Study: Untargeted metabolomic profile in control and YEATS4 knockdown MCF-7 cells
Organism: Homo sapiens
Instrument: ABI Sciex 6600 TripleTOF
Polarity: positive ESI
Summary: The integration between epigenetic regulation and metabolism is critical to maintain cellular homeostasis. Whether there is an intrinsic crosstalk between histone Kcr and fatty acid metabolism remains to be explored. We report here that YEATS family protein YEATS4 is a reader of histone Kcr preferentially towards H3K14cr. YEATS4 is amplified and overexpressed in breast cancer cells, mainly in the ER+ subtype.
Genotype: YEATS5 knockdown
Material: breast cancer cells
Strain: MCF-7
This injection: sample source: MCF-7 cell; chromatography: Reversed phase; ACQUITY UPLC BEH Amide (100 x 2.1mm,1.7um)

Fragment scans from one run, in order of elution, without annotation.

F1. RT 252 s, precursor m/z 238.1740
mz <- c(56.966, 59.051, 70.065, 80.027, 83.984, 98.980, 104.106, 126.069, 132.103, 140.000, 141.038, 142.959, 143.896, 145.931, 146.042, 151.059, 152.937, 154.931, 155.888, 155.992, 156.943, 161.168, 161.922, 167.011, 167.884, 175.063, 196.930, 200.938)
rel <- c(50, 25, 100, 25, 25, 25, 25, 25, 50, 21, 25, 21, 21, 21, 21, 21, 21, 25, 21, 21, 21, 25, 21, 21, 21, 25, 25, 25)

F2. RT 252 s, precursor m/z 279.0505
mz <- c(57.072, 98.977, 149.029, 201.050)
rel <- c(14, 11, 100, 9)

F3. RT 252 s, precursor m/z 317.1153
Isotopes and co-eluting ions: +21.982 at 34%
mz <- c(57.071, 71.953, 98.979, 113.992, 119.090, 142.019, 147.085, 149.027, 154.937, 158.018, 159.002, 168.003, 173.053, 186.016, 189.147, 190.920, 196.952, 201.056, 214.960, 220.061, 224.006, 236.020, 245.085, 247.182, 256.975, 257.743, 272.072, 279.104)
rel <- c(13, 13, 39, 26, 13, 13, 39, 100, 13, 39, 26, 13, 13, 39, 13, 13, 13, 13, 13, 13, 13, 13, 13, 13, 39, 13, 13, 52)

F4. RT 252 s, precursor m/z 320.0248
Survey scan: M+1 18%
mz <- c(74.935, 82.002, 82.958, 86.103, 98.977, 104.111, 110.983, 113.992, 140.005, 140.924, 158.015, 159.013, 170.051, 171.000, 172.953, 176.039, 177.109, 181.944, 186.025, 187.048, 189.062, 192.005, 197.019, 198.040, 199.042, 202.901, 238.004, 242.940)
rel <- c(67, 33, 33, 33, 67, 67, 33, 33, 67, 33, 33, 33, 33, 100, 33, 33, 33, 33, 33, 67, 67, 67, 33, 33, 33, 33, 67, 67)

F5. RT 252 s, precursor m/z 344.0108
mz <- c(80.978, 98.986, 104.114, 147.030, 170.047, 171.069, 172.049, 174.996, 184.946, 191.990, 198.983, 211.960, 213.097, 215.045, 216.037, 217.007, 219.161, 241.001, 242.991, 249.212, 255.989, 259.020, 261.968, 263.707, 272.059, 285.092, 303.172, 327.096)
rel <- c(20, 80, 40, 20, 20, 20, 20, 20, 20, 20, 100, 20, 20, 20, 20, 20, 20, 20, 40, 20, 20, 20, 40, 20, 20, 20, 40, 40)

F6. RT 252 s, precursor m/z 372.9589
mz <- c(60.083, 104.112, 105.114, 132.103, 140.090, 170.058, 175.081, 199.985, 202.959, 208.042, 214.960, 216.990, 218.955, 221.017, 226.020, 243.054, 244.023, 245.281, 248.020, 256.801, 256.981, 270.917, 272.933, 286.033, 296.226, 301.069, 313.074, 332.058)
rel <- c(18, 55, 37, 18, 18, 18, 18, 18, 18, 18, 55, 18, 37, 37, 37, 18, 100, 18, 18, 18, 18, 18, 18, 18, 18, 55, 37, 37)

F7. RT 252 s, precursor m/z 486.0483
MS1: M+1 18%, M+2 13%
mz <- c(69.887, 83.984, 130.983, 148.962, 243.008, 244.032, 256.961, 312.942, 328.047, 331.167, 331.651, 332.030, 334.166, 334.883, 335.761, 337.125, 339.091, 354.003, 355.064, 377.654, 384.962, 385.150, 406.399, 412.096, 414.136, 426.119, 438.820, 472.131)
rel <- c(20, 20, 20, 20, 20, 20, 20, 20, 100, 17, 17, 17, 17, 17, 17, 17, 17, 20, 40, 20, 60, 20, 20, 20, 20, 20, 20, 20)

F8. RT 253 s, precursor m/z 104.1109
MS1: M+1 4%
mz <- c(44.052, 45.037, 58.068, 59.076, 60.084, 104.111)
rel <- c(31, 27, 64, 5, 100, 9)

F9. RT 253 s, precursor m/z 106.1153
mz <- c(44.051, 45.036, 58.067, 59.076, 60.083, 61.085, 104.109)
rel <- c(11, 6, 75, 4, 100, 5, 13)

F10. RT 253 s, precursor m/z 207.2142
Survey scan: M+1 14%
mz <- c(60.082, 104.111)
rel <- c(4, 100)

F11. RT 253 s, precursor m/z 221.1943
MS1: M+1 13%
mz <- c(60.083, 104.111)
rel <- c(4, 100)

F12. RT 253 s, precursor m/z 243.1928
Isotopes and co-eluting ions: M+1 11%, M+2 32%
mz <- c(104.111)
rel <- c(100)

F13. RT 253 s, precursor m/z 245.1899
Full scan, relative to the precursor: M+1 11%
mz <- c(60.081, 104.111)
rel <- c(4, 100)

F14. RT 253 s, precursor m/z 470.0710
mz <- c(60.082, 104.111, 226.009, 254.021, 256.020, 312.090, 328.055, 339.122, 357.122, 384.083, 413.121, 413.659, 419.150, 427.144, 429.156)
rel <- c(11, 100, 7, 7, 7, 7, 23, 11, 34, 7, 7, 18, 7, 7, 7)

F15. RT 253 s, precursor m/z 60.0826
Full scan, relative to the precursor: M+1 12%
mz <- c(42.036, 43.019, 44.052, 45.061, 60.084)
rel <- c(6, 13, 100, 6, 6)

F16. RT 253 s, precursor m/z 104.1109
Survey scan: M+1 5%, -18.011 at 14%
mz <- c(44.051, 45.036, 58.067, 59.074, 60.083, 104.111)
rel <- c(31, 29, 67, 6, 100, 8)

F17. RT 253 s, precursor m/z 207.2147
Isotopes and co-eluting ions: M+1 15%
mz <- c(58.066, 60.083, 104.109)
rel <- c(7, 12, 100)

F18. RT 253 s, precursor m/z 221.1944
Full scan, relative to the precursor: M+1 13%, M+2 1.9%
mz <- c(104.111)
rel <- c(100)

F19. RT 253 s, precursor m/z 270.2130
mz <- c(104.111)
rel <- c(100)

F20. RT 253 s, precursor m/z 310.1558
mz <- c(56.968, 60.083, 72.959, 86.098, 88.042, 93.997, 96.014, 98.979, 101.068, 102.076, 104.107, 106.049, 108.011, 108.998, 113.987, 120.084, 124.047, 127.056, 140.037, 142.060, 145.069, 152.024, 153.045, 159.125, 162.040, 170.053, 179.061, 188.063)
rel <- c(23, 11, 23, 46, 11, 11, 11, 11, 11, 11, 98, 11, 11, 11, 11, 72, 34, 11, 11, 11, 11, 11, 11, 11, 11, 100, 23, 23)

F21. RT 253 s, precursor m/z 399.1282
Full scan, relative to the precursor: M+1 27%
mz <- c(52.901, 55.016, 65.923, 66.078, 71.089, 106.096, 106.869, 120.087, 132.079, 133.055, 154.937, 158.997, 170.060, 173.999, 184.954, 221.981, 226.931, 235.242, 256.948, 268.027, 270.041, 286.038, 304.150, 313.134, 322.143, 331.135, 341.139, 399.131)
rel <- c(4, 4, 4, 4, 7, 4, 4, 4, 4, 7, 11, 4, 4, 4, 4, 7, 4, 4, 4, 11, 7, 42, 7, 15, 11, 7, 7, 100)

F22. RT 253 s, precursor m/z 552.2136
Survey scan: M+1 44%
mz <- c(50.957, 54.037, 150.083, 189.813, 200.944, 251.311, 267.997, 270.055, 286.036, 300.716, 304.047, 313.147, 322.138, 350.811, 356.881, 357.981, 363.128, 371.099, 399.134, 401.122, 406.487, 421.098, 433.959, 440.737, 455.690, 470.204, 471.680, 552.220)
rel <- c(4, 4, 9, 4, 4, 9, 4, 9, 9, 4, 9, 4, 4, 4, 4, 4, 4, 4, 13, 4, 4, 4, 4, 4, 9, 13, 4, 100)

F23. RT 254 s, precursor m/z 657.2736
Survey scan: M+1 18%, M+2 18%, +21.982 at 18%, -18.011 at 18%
mz <- c(40.928, 117.878, 148.993, 176.072, 192.046, 207.196, 277.730, 313.928, 323.146, 344.838, 421.101, 470.219, 480.394, 482.204, 482.661, 485.410, 485.943, 492.158, 504.184, 526.168, 552.204, 554.065, 554.214, 557.467, 627.206, 639.251, 643.922, 657.271)
rel <- c(5, 5, 5, 10, 5, 5, 5, 5, 5, 5, 5, 5, 4, 4, 4, 4, 4, 5, 5, 5, 28, 5, 10, 5, 5, 5, 5, 100)

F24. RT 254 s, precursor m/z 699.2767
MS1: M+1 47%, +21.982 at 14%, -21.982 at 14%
mz <- c(44.063, 59.916, 102.028, 108.007, 176.069, 239.146, 299.834, 358.398, 366.761, 399.117, 455.099, 470.204, 503.859, 504.181, 536.231, 557.673, 559.108, 571.306, 611.697, 621.185, 637.288, 639.202, 654.546, 657.264, 657.674, 669.207, 690.305, 699.280)
rel <- c(4, 4, 4, 4, 7, 4, 4, 4, 4, 4, 4, 4, 7, 4, 4, 4, 4, 4, 4, 4, 4, 4, 4, 18, 7, 7, 4, 100)

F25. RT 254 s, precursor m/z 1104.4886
mz <- c(199.814, 202.863, 221.003, 230.003, 246.125, 247.797, 252.896, 254.972, 260.887, 276.914, 295.320, 305.067, 318.727, 319.844, 321.314, 323.188, 347.754, 362.406, 423.047, 471.964, 474.052, 478.560, 495.916, 508.561, 526.122, 532.878, 699.269, 1104.492)
rel <- c(6, 6, 6, 6, 6, 6, 6, 6, 6, 6, 6, 6, 6, 6, 6, 6, 6, 6, 6, 6, 6, 6, 6, 6, 6, 6, 36, 100)

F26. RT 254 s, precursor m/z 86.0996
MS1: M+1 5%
mz <- c(41.040, 42.035, 44.051, 56.051, 57.060, 69.070, 70.068)
rel <- c(42, 45, 100, 81, 65, 4, 20)

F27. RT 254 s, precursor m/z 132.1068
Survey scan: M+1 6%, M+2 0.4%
mz <- c(41.041, 44.051, 56.051, 57.059, 69.073, 86.099)
rel <- c(49, 100, 7, 15, 62, 61)

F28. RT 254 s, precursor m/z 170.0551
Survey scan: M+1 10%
mz <- c(44.050, 56.049, 57.058, 69.073, 86.098)
rel <- c(14, 13, 26, 96, 100)

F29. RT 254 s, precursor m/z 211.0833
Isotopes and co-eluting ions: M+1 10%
mz <- c(56.966, 67.983, 71.952, 82.980, 83.980, 86.098, 96.998, 98.975, 108.014, 111.016, 122.036, 124.050, 140.042, 144.981, 153.013, 154.065, 170.058)
rel <- c(100, 7, 11, 7, 18, 7, 7, 7, 28, 7, 7, 11, 11, 7, 7, 7, 11)

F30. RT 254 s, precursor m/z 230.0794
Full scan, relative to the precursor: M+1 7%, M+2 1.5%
mz <- c(54.985, 56.966, 98.978)
rel <- c(5, 6, 100)

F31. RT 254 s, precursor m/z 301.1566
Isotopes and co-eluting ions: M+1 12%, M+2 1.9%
mz <- c(56.966, 72.962, 83.976, 86.100, 98.979, 108.016, 124.048, 140.043, 153.027, 170.055, 179.061, 188.063, 301.155)
rel <- c(14, 6, 5, 13, 6, 4, 6, 11, 13, 100, 4, 16, 5)

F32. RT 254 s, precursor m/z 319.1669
mz <- c(56.965, 72.963, 86.099, 113.982, 124.045, 128.007, 140.043, 142.061, 147.052, 152.048, 153.027, 169.035, 170.055, 171.037, 179.059, 187.045, 188.065, 217.059, 221.026, 225.095, 259.088, 301.157)
rel <- c(19, 8, 15, 8, 8, 8, 15, 8, 8, 8, 19, 8, 100, 8, 8, 8, 19, 8, 15, 8, 8, 40)

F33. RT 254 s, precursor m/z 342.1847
mz <- c(56.967, 83.977, 124.045, 140.042, 153.026, 170.057, 188.067, 283.146, 284.126, 301.155, 319.171)
rel <- c(7, 4, 5, 7, 16, 100, 13, 7, 7, 59, 5)

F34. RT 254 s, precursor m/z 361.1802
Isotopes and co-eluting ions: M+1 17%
mz <- c(56.965, 86.096, 98.978, 140.042, 153.026, 170.055, 188.069, 213.053, 230.078, 283.148, 284.133, 301.160, 319.171, 320.129)
rel <- c(7, 6, 40, 6, 13, 100, 16, 5, 51, 5, 9, 74, 11, 18)

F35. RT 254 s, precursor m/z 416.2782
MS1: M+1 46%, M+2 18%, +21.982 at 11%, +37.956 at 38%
mz <- c(170.057, 230.084, 239.166, 267.167, 285.178, 301.164, 303.187)
rel <- c(4, 4, 5, 4, 100, 9, 20)

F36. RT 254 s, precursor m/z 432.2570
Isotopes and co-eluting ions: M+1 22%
mz <- c(86.100, 132.106, 170.053, 284.133, 285.181, 301.160, 319.161)
rel <- c(5, 5, 14, 5, 17, 100, 9)

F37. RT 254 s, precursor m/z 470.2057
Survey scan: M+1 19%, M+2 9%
mz <- c(56.969, 80.024, 84.070, 84.959, 109.885, 128.953, 132.095, 170.055, 181.104, 188.063, 226.079, 228.036, 254.005, 256.032, 267.066, 284.130, 285.074, 300.726, 301.157, 312.066, 319.169, 321.092, 339.118, 357.117, 364.388, 404.662, 413.665, 470.204)
rel <- c(1, 1, 1, 1, 1, 1, 1, 1, 1, 1, 1, 1, 1, 1, 1, 1, 1, 1, 5, 1, 1, 1, 2, 6, 1, 1, 2, 100)

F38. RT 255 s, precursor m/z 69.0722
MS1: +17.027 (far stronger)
mz <- c(41.043, 45.948, 54.052, 55.408, 55.692, 56.663, 56.828, 57.486, 57.691, 57.925, 58.902, 59.673, 60.083, 61.257, 61.405, 61.900, 62.693, 63.247, 63.524, 63.818, 64.603, 64.846, 67.547)
rel <- c(86, 86, 86, 86, 86, 86, 86, 86, 86, 86, 86, 86, 86, 86, 86, 86, 86, 86, 86, 86, 100, 86, 100)

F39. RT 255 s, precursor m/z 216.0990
mz <- c(44.053, 56.966, 58.067, 69.073, 72.963, 82.980, 83.977, 84.998, 86.101, 97.070, 97.968, 98.976, 100.085, 100.949, 113.010, 116.987, 118.083, 124.046, 128.991, 132.967, 136.082, 140.043, 142.022, 142.148, 157.045, 169.097, 172.071, 174.053)
rel <- c(5, 10, 10, 10, 10, 5, 5, 10, 10, 5, 5, 100, 10, 5, 5, 5, 5, 5, 10, 5, 5, 5, 10, 5, 5, 5, 26, 10)

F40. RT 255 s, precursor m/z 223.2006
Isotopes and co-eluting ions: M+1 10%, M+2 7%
mz <- c(60.080, 98.976, 99.980, 104.109, 105.113, 106.115)
rel <- c(8, 16, 5, 100, 76, 51)

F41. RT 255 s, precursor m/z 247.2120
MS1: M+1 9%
mz <- c(60.080, 104.109)
rel <- c(7, 100)

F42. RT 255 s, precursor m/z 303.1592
mz <- c(43.019, 56.968, 67.974, 69.073, 78.052, 86.099, 93.021, 98.983, 99.966, 102.972, 104.111, 112.066, 132.001, 141.046, 144.034, 156.016, 170.056, 171.012, 172.056, 174.051, 174.933, 176.046, 182.914, 186.033, 188.065, 204.058, 214.015, 243.060)
rel <- c(25, 50, 25, 25, 25, 50, 25, 25, 25, 50, 100, 50, 50, 25, 25, 100, 50, 50, 100, 25, 25, 25, 25, 25, 25, 50, 50, 50)

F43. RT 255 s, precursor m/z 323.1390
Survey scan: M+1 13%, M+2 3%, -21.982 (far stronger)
mz <- c(44.049, 57.947, 78.945, 80.967, 86.100, 98.979, 104.118, 116.142, 118.087, 132.085, 153.060, 154.054, 162.066, 163.043, 166.850, 170.054, 171.066, 172.017, 174.049, 178.049, 192.034, 198.984, 237.157, 238.026, 240.997, 252.817, 258.070, 259.008)
rel <- c(12, 12, 12, 12, 47, 58, 12, 12, 12, 12, 12, 12, 23, 12, 12, 12, 12, 12, 12, 12, 12, 12, 12, 12, 100, 12, 12, 23)

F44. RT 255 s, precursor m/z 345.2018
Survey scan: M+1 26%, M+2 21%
mz <- c(82.997, 86.099, 98.982, 126.991, 132.103, 153.084, 154.070, 155.059, 157.045, 168.094, 170.056, 171.106, 173.073, 196.085, 197.076, 214.100, 222.146, 232.115, 237.150, 239.172, 241.127, 267.164, 268.153, 285.180, 287.137, 303.191, 304.169, 325.060)
rel <- c(14, 68, 6, 9, 12, 12, 12, 6, 6, 23, 6, 9, 9, 6, 9, 100, 6, 9, 6, 29, 6, 16, 9, 82, 9, 9, 12, 9)

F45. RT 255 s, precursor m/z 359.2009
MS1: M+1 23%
mz <- c(56.967, 72.084, 86.097, 108.011, 111.016, 118.087, 124.045, 128.011, 132.109, 140.048, 153.029, 162.065, 170.051, 188.068, 214.100, 228.118, 229.112, 255.153, 256.979, 258.075, 266.115, 267.169, 283.143, 284.134, 285.171, 301.156, 319.160, 339.339)
rel <- c(7, 7, 30, 7, 7, 10, 7, 7, 13, 7, 10, 7, 100, 17, 7, 7, 7, 10, 7, 43, 7, 7, 7, 17, 13, 77, 7, 7)

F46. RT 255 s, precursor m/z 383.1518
mz <- c(59.006, 86.097, 120.084, 140.040, 153.030, 170.054, 174.814, 187.048, 188.068, 191.015, 208.884, 240.003, 240.990, 246.892, 252.062, 254.061, 254.305, 258.075, 270.057, 276.992, 282.061, 284.125, 301.149, 315.281, 319.173, 323.145, 341.141, 383.152)
rel <- c(18, 27, 18, 9, 18, 45, 9, 18, 18, 9, 9, 9, 18, 9, 27, 9, 9, 18, 45, 9, 9, 18, 70, 9, 18, 100, 18, 45)

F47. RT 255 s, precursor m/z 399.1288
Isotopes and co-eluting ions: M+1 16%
mz <- c(70.067, 71.995, 74.102, 111.039, 136.932, 174.123, 184.932, 190.010, 201.955, 208.034, 222.096, 247.982, 250.985, 252.044, 254.070, 256.974, 259.871, 260.018, 266.008, 268.024, 270.038, 286.045, 287.149, 304.058, 313.141, 323.155, 342.055, 399.128)
rel <- c(7, 4, 4, 4, 4, 4, 4, 4, 4, 7, 4, 4, 4, 4, 7, 4, 4, 4, 4, 11, 4, 43, 7, 7, 15, 7, 7, 100)

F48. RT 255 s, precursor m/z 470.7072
mz <- c(92.086, 101.066, 167.053, 168.108, 253.998, 256.034, 268.012, 280.060, 286.042, 292.042, 312.097, 318.240, 319.773, 328.011, 329.043, 340.073, 348.078, 349.107, 354.100, 357.124, 358.121, 363.125, 384.088, 393.139, 399.119, 411.169, 412.133, 470.703)
rel <- c(4, 4, 4, 4, 4, 4, 4, 4, 4, 4, 4, 4, 4, 4, 4, 9, 4, 4, 4, 4, 9, 4, 4, 4, 9, 13, 4, 100)

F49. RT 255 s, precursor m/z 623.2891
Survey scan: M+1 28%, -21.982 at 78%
mz <- c(148.856, 265.254, 313.168, 347.800, 352.661, 379.078, 385.467, 405.150, 411.150, 427.123, 429.156, 456.112, 458.222, 462.144, 464.882, 466.022, 470.209, 470.697, 471.206, 489.812, 492.191, 492.653, 503.587, 541.607, 554.662, 580.864, 605.317, 623.294)
rel <- c(5, 5, 5, 5, 10, 5, 5, 5, 5, 5, 5, 4, 4, 4, 4, 4, 15, 24, 10, 5, 5, 5, 5, 5, 5, 5, 10, 100)

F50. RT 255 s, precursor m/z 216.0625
mz <- c(58.067, 59.073, 84.996, 98.977, 118.090, 142.019, 172.069)
rel <- c(100, 15, 10, 52, 10, 5, 12)

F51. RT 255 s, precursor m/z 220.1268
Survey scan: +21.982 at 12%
mz <- c(41.040, 43.018, 45.034, 57.071, 59.050, 67.055, 69.071, 70.030, 72.045, 73.029, 74.024, 83.051, 85.068, 90.057, 95.051, 96.084, 98.026, 103.078, 113.063, 116.038, 124.078, 142.089, 184.100, 202.115)
rel <- c(8, 37, 7, 21, 13, 25, 14, 28, 60, 9, 6, 5, 27, 100, 28, 14, 64, 9, 12, 7, 54, 15, 6, 6)
